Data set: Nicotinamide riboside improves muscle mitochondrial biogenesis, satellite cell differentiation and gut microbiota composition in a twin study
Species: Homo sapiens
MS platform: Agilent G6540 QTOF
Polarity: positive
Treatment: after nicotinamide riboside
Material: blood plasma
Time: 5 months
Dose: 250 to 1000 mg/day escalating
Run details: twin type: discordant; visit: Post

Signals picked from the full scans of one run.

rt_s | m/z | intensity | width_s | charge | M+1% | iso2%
35 | 154.123 | 5.5e2 | 2 | - | - | -
36 | 442.229 | 1.6e3 | 3 | - | - | -
36 | 162.128 | 1.2e3 | 10 | - | - | -
36 | 237.233 | 6.9e2 | 5 | - | - | -
36 | 998.493 | 6.2e2 | 6 | - | - | -
37 | 483.408 | 1.7e3 | 11 | - | - | -
37 | 140.107 | 1.4e3 | 4 | - | - | -
37 | 311.314 | 1.2e3 | 11 | - | - | -
37 | 451.426 | 1.1e3 | 4 | - | - | -
37 | 158.117 | 1.0e3 | 8 | - | - | -
37 | 581.242 | 8.9e2 | 4 | - | - | -
37 | 157.133 | 6.7e2 | 5 | - | - | -
37 | 385.351 | 6.6e2 | 8 | - | - | -
37 | 340.286 | 5.3e2 | 3 | - | - | -
37 | 110.060 | 1.8e3 | 2 | - | - | -
37 | 182.190 | 1.8e3 | 4 | - | - | -
37 | 535.035 | 1.4e3 | 2 | - | - | -
37 | 391.284 | 1.2e3 | 3 | - | - | -
37 | 708.498 | 9.1e2 | 6 | 1 | 45 | -
38 | 200.165 | 2.2e3 | 3 | - | - | -
38 | 631.241 | 1.7e3 | 2 | - | - | -
38 | 226.159 | 1.7e3 | 9 | - | - | -
38 | 154.087 | 1.3e3 | 4 | - | - | -
38 | 170.118 | 1.2e3 | 4 | - | - | -
38 | 203.064 | 1.1e3 | 7 | - | - | -
38 | 182.153 | 1.0e3 | 3 | - | - | -
38 | 434.205 | 8.6e2 | 3 | - | - | -
38 | 647.237 | 8.6e2 | 4 | - | - | -
38 | 242.224 | 7.8e2 | 4 | - | - | -
38 | 152.071 | 5.9e2 | 5 | - | - | -
38 | 223.217 | 5.3e2 | 4 | - | - | -
38 | 212.144 | 1.5e3 | 7 | - | - | -
38 | 178.159 | 9.8e2 | 5 | - | - | -
38 | 299.139 | 9.5e2 | 4 | - | - | -
38 | 369.349 | 8.3e2 | 4 | - | - | -
38 | 195.148 | 8.2e2 | 6 | - | - | -
38 | 168.103 | 7.3e2 | 2 | - | - | -
38 | 351.328 | 7.3e2 | 7 | - | - | -
38 | 585.477 | 4.7e2 | 4 | - | - | -
39 | 900.684 | 2.3e3 | 2 | 1 | 57 | -
39 | 538.483 | 2.2e3 | 2 | - | - | -
39 | 902.698 | 2.2e3 | 2 | 1 | 62 | -
39 | 226.216 | 1.6e3 | 2 | - | - | -
39 | 169.096 | 1.6e3 | 3 | - | - | -
39 | 182.076 | 1.3e3 | 4 | - | - | -
39 | 322.281 | 7.2e2 | 5 | - | - | -
39 | 181.169 | 6.8e2 | 2 | - | - | -
40 | 239.147 | 1.1e3 | 6 | - | - | -
40 | 432.313 | 6.9e2 | 4 | - | - | -
40 | 826.658 | 2.0e3 | 3 | - | - | -
42 | 717.561 | 1.4e3 | 4 | - | - | -
42 | 496.339 | 8.2e2 | 2 | - | - | -
43 | 1486.097 | 1.8e3 | 4 | - | - | -
43 | 388.255 | 1.7e3 | 2 | - | - | -
43 | 344.229 | 1.6e3 | 2 | - | - | -
43 | 432.279 | 1.6e3 | 2 | - | - | -
43 | 272.259 | 1.4e3 | 3 | - | - | -
43 | 166.063 | 1.3e3 | 4 | - | - | -
43 | 89.060 | 7.0e2 | 7 | - | - | -
43 | 721.558 | 1.8e3 | 4 | - | - | -
43 | 382.295 | 1.2e3 | 2 | - | - | -
43 | 196.170 | 1.1e3 | 6 | - | - | -
43 | 1582.155 | 8.3e2 | 3 | - | - | -
43 | 133.085 | 6.9e2 | 6 | - | - | -
44 | 1369.850 | 2.2e3 | 2 | - | - | -
44 | 824.574 | 2.2e3 | 2 | 1 | 33 | -
44 | 1482.090 | 2.2e3 | 3 | 1 | 74 | 74
44 | 1558.133 | 1.7e3 | 2 | - | - | -
44 | 389.163 | 1.3e3 | 2 | - | - | -
44 | 581.239 | 1.3e3 | 2 | - | - | -
44 | 738.543 | 8.7e2 | 4 | - | - | -
45 | 791.576 | 1.8e3 | 6 | - | - | -
45 | 206.139 | 1.8e3 | 2 | - | - | -
45 | 822.630 | 1.8e3 | 6 | - | - | -
45 | 412.197 | 1.6e3 | 2 | - | - | -
45 | 820.526 | 1.4e3 | 9 | - | - | -
45 | 391.341 | 5.8e2 | 16 | - | - | -
45 | 195.185 | 5.5e2 | 10 | - | - | -
45 | 747.594 | 2.2e3 | 5 | - | - | -
45 | 139.123 | 1.9e3 | 13 | - | - | -
45 | 207.050 | 1.3e3 | 2 | - | - | -
45 | 821.613 | 1.2e3 | 5 | - | - | -
45 | 702.538 | 1.2e3 | 9 | - | - | -
45 | 816.589 | 1.1e3 | 6 | - | - | -
45 | 729.557 | 1.0e3 | 2 | - | - | -
45 | 438.322 | 8.6e2 | 2 | - | - | -
45 | 1549.126 | 8.2e2 | 2 | - | - | -
45 | 710.206 | 7.6e2 | 15 | - | - | -
45 | 126.127 | 7.6e2 | 7 | - | - | -
46 | 239.150 | 1.1e3 | 12 | - | - | -
46 | 170.153 | 1.1e3 | 3 | - | - | -
46 | 390.263 | 7.7e2 | 4 | - | - | -
46 | 665.297 | 5.7e2 | 3 | - | - | -
46 | 512.415 | 2.3e3 | 51 | - | - | -
46 | 700.529 | 2.2e3 | 2 | 1 | 66 | -
46 | 288.290 | 1.7e3 | 12 | - | - | -
46 | 192.138 | 1.6e3 | 6 | - | - | -
46 | 584.476 | 1.1e3 | 7 | - | - | -
46 | 150.128 | 9.9e2 | 7 | - | - | -
46 | 453.397 | 9.1e2 | 18 | - | - | -
46 | 199.129 | 8.1e2 | 13 | - | - | -
46 | 844.525 | 7.1e2 | 10 | 1 | 63 | -
46 | 354.264 | 6.5e2 | 2 | - | - | -
46 | 283.177 | 5.6e2 | 9 | - | - | -
46 | 1498.078 | 5.5e2 | 4 | 1 | 106 | -
46 | 848.555 | 5.4e2 | 7 | - | - | -
46 | 337.321 | 3.9e2 | 4 | - | - | -
47 | 164.074 | 2.2e3 | 2 | - | - | -
47 | 441.789 | 2.1e3 | 4 | 2 | 59 | -
47 | 824.562 | 1.2e3 | 7 | - | - | -
47 | 738.506 | 1.1e3 | 2 | - | - | -
47 | 430.333 | 1.1e3 | 6 | - | - | -
47 | 821.528 | 7.4e2 | 10 | - | - | -
47 | 385.304 | 6.9e2 | 4 | - | - | -
47 | 569.295 | 6.7e2 | 6 | - | - | -
47 | 347.316 | 6.6e2 | 5 | - | - | -
47 | 213.099 | 6.5e2 | 7 | - | - | -
47 | 257.224 | 5.5e2 | 5 | - | - | -
47 | 218.078 | 5.2e2 | 13 | - | - | -
48 | 515.413 | 1.8e3 | 12 | 1 | 35 | -
48 | 439.382 | 1.5e3 | 43 | - | - | -
48 | 395.356 | 1.1e3 | 11 | - | - | -
48 | 565.567 | 7.6e2 | 16 | - | - | -
48 | 363.312 | 6.9e2 | 11 | - | - | -
48 | 200.165 | 6.0e2 | 5 | - | - | -
48 | 230.174 | 5.8e2 | 10 | - | - | -
48 | 823.553 | 5.2e2 | 5 | - | - | -
48 | 308.295 | 2.1e3 | 18 | - | - | -
48 | 244.191 | 2.0e3 | 17 | - | - | -
48 | 537.535 | 1.3e3 | 18 | - | - | -
48 | 391.285 | 8.0e2 | 20 | - | - | -
48 | 243.134 | 8.0e2 | 13 | - | - | -
48 | 154.159 | 6.1e2 | 9 | - | - | -
48 | 882.570 | 5.6e2 | 4 | - | - | -
48 | 289.293 | 5.2e2 | 16 | - | - | -
48 | 175.099 | 5.0e2 | 6 | - | - | -
49 | 425.369 | 1.3e3 | 6 | - | - | -
49 | 364.248 | 1.1e3 | 4 | - | - | -
49 | 266.223 | 8.9e2 | 7 | - | - | -
49 | 243.210 | 6.2e2 | 7 | - | - | -
49 | 825.559 | 5.1e2 | 7 | - | - | -
49 | 585.473 | 5.0e2 | 18 | - | - | -
49 | 462.321 | 4.9e2 | 13 | - | - | -
49 | 454.375 | 3.6e2 | 6 | - | - | -
49 | 380.337 | 2.1e3 | 43 | - | - | -
49 | 532.440 | 1.5e3 | 15 | - | - | -
49 | 227.175 | 1.3e3 | 7 | - | - | -
49 | 336.318 | 1.3e3 | 36 | - | - | -
49 | 331.257 | 1.2e3 | 3 | - | - | -
49 | 378.325 | 1.0e3 | 26 | - | - | -
49 | 58.065 | 9.5e2 | 3 | - | - | -
49 | 312.157 | 9.1e2 | 17 | - | - | -
49 | 688.522 | 4.6e2 | 16 | - | - | -
49 | 650.439 | 4.6e2 | 4 | - | - | -
50 | 146.060 | 1.6e3 | 3 | - | - | -
50 | 257.176 | 1.3e3 | 2 | - | - | -
50 | 128.070 | 7.7e2 | 5 | - | - | -
50 | 122.054 | 7.0e2 | 18 | - | - | -
50 | 172.097 | 6.3e2 | 15 | - | - | -
50 | 214.181 | 5.8e2 | 15 | - | - | -
50 | 665.458 | 5.0e2 | 13 | - | - | -
51 | 226.181 | 1.3e3 | 9 | - | - | -
51 | 557.445 | 1.0e3 | 6 | - | - | -
51 | 470.386 | 8.9e2 | 6 | - | - | -
51 | 716.348 | 7.2e2 | 2 | - | - | -
51 | 256.173 | 6.7e2 | 5 | - | - | -
51 | 351.329 | 6.7e2 | 6 | - | - | -
51 | 319.280 | 5.3e2 | 4 | - | - | -
51 | 262.252 | 5.1e2 | 9 | - | - | -
51 | 802.538 | 4.8e2 | 5 | - | - | -
51 | 490.352 | 2.2e3 | 4 | 1 | 36 | -
51 | 249.135 | 1.9e3 | 2 | - | - | -
51 | 633.255 | 1.3e3 | 5 | - | - | -
51 | 513.422 | 7.7e2 | 7 | - | - | -
51 | 180.138 | 6.5e2 | 4 | - | - | -
51 | 385.350 | 5.6e2 | 15 | - | - | -
51 | 356.191 | 4.2e2 | 7 | - | - | -
52 | 226.159 | 1.9e3 | 30 | - | - | -
52 | 384.275 | 1.1e3 | 4 | - | - | -
52 | 157.170 | 7.8e2 | 6 | - | - | -
52 | 182.153 | 7.6e2 | 6 | - | - | -
52 | 428.381 | 6.4e2 | 6 | - | - | -
52 | 109.076 | 6.0e2 | 16 | - | - | -
52 | 175.096 | 5.5e2 | 5 | - | - | -
52 | 110.059 | 4.8e2 | 6 | - | - | -
52 | 213.196 | 4.3e2 | 10 | - | - | -
52 | 145.076 | 3.9e2 | 6 | - | - | -
53 | 138.092 | 1.5e3 | 2 | - | - | -
53 | 399.358 | 1.3e3 | 4 | - | - | -
53 | 377.327 | 1.3e3 | 39 | - | - | -
53 | 798.538 | 9.2e2 | 6 | - | - | -
53 | 162.128 | 8.0e2 | 13 | - | - | -
53 | 444.367 | 1.2e3 | 4 | - | - | -
53 | 464.338 | 1.0e3 | 3 | - | - | -
53 | 322.284 | 8.2e2 | 10 | - | - | -
53 | 584.264 | 5.7e2 | 6 | - | - | -
53 | 366.373 | 5.6e2 | 12 | - | - | -
53 | 430.364 | 3.9e2 | 4 | - | - | -
54 | 601.265 | 2.2e3 | 4 | 1 | 50 | -
54 | 356.245 | 1.2e3 | 2 | - | - | -
